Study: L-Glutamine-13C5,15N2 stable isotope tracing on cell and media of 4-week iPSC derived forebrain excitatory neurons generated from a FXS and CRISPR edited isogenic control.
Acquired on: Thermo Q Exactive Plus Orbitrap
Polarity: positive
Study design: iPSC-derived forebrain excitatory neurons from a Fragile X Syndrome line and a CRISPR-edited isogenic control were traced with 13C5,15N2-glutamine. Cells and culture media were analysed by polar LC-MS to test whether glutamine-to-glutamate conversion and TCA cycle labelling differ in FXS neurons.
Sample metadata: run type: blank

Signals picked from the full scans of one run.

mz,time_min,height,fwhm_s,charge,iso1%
340.126,7.93,1.0e6,21,-,-
297.091,7.93,9.5e5,11,-,-
232.111,7.93,9.4e5,20,-,-
316.140,7.96,8.8e8,17,1,7
315.137,7.96,2.0e7,16,-,-
315.144,7.96,8.4e6,17,-,-
354.096,7.96,5.2e6,23,-,-
79.034,7.96,1.7e6,8,-,-
196.098,7.98,1.0e7,11,-,-
178.074,7.98,4.6e6,11,-,-
131.066,7.98,1.8e6,10,-,-
314.133,7.98,1.4e6,13,-,-
156.084,7.98,1.1e6,10,-,-
318.129,8.01,3.5e7,18,1,14
339.125,8.01,3.7e6,18,-,-
153.084,8.01,3.6e6,4,-,-
198.087,8.01,2.1e6,20,1,10
129.068,8.01,9.5e5,7,-,-
83.061,8.03,2.3e6,21,-,-
147.078,8.03,1.7e6,21,-,-
154.097,8.03,1.4e6,16,-,-
111.056,8.03,1.3e6,34,-,-
413.213,8.08,3.0e7,11,1,20
107.079,8.08,9.6e6,7,-,-
135.067,8.08,3.8e6,16,-,-
129.068,8.08,1.1e6,14,-,-
136.069,8.10,3.6e6,14,-,-
154.094,8.10,3.3e6,16,-,-
89.055,8.12,1.3e8,11,-,-
153.084,8.12,1.4e7,8,-,-
135.060,8.12,1.2e7,8,-,-
251.160,8.12,9.0e6,11,1,9
154.080,8.12,3.7e6,10,-,-
136.071,8.12,1.5e6,13,-,-
88.058,8.12,1.1e6,16,-,-
114.092,8.12,1.1e6,58,-,-
153.090,8.15,9.0e6,16,1,17
154.087,8.17,5.9e8,16,1,0
136.064,8.17,4.8e8,16,1,0
89.055,8.17,1.2e8,11,-,-
177.090,8.17,3.8e7,16,-,-
107.079,8.17,1.2e7,11,-,-
88.052,8.17,2.9e6,14,-,-
107.066,8.17,2.4e6,16,-,-
146.092,8.17,2.1e6,13,-,-
180.103,8.17,9.9e5,13,-,-
72.081,8.19,2.6e6,14,-,-
176.087,8.19,1.3e6,14,-,-
130.081,8.19,1.2e6,13,1,17
152.080,8.19,9.7e5,14,-,-
131.118,8.22,4.2e7,20,1,6
268.103,8.22,1.1e7,14,1,9
74.097,8.22,8.5e6,13,-,-
136.077,8.22,2.0e6,16,-,-
250.092,8.22,1.6e6,16,-,-
290.085,8.26,8.4e6,11,1,12
132.121,8.26,2.7e6,6,-,-
176.069,8.31,7.9e6,23,-,-
158.059,8.31,1.0e6,23,-,-
107.079,8.34,2.9e6,9,1,4
260.074,8.36,4.1e6,26,1,8
132.121,8.36,2.5e6,10,-,-
238.092,8.38,2.5e6,29,-,-
120.045,8.38,1.3e6,10,-,-
267.097,8.41,1.8e6,10,-,-
88.076,8.46,4.3e6,10,-,-
113.108,8.46,4.2e6,12,-,-
178.059,8.46,2.6e6,30,-,-
116.071,8.46,2.0e6,84,-,-
154.074,8.50,2.3e6,6,-,-
86.097,8.50,1.4e6,13,-,-
106.050,8.55,4.4e6,13,1,3
250.051,8.55,1.9e6,32,1,8
115.123,8.55,1.4e6,20,-,-
74.061,8.55,1.1e6,36,-,-
249.144,8.55,9.9e5,10,1,12
234.077,8.58,4.3e6,29,1,7
365.105,8.58,3.4e6,39,-,-
150.014,8.60,9.4e5,16,-,-
131.118,8.67,4.6e6,6,-,-
86.097,8.67,1.2e6,23,-,-
171.113,8.70,1.8e6,7,-,-
220.082,8.70,1.1e6,20,1,8
471.218,8.74,5.3e6,12,1,19
493.200,8.74,4.1e6,10,1,21
88.076,8.84,5.0e6,23,-,-
130.159,8.84,1.7e6,27,-,-
123.041,8.87,1.3e6,45,-,-
74.097,8.89,1.1e7,10,-,-
131.118,8.89,4.1e6,25,-,-
114.092,8.94,1.1e6,10,-,-
96.081,8.94,9.5e5,61,-,-
123.056,8.96,1.8e6,16,-,-
277.151,8.99,1.7e6,15,1,13
130.159,9.01,1.8e6,28,-,-
123.041,9.06,1.4e6,20,-,-
86.097,9.06,1.1e6,16,-,-
88.076,9.11,5.6e6,23,-,-
74.061,9.11,1.2e6,19,-,-
192.033,9.13,1.2e6,25,1,7
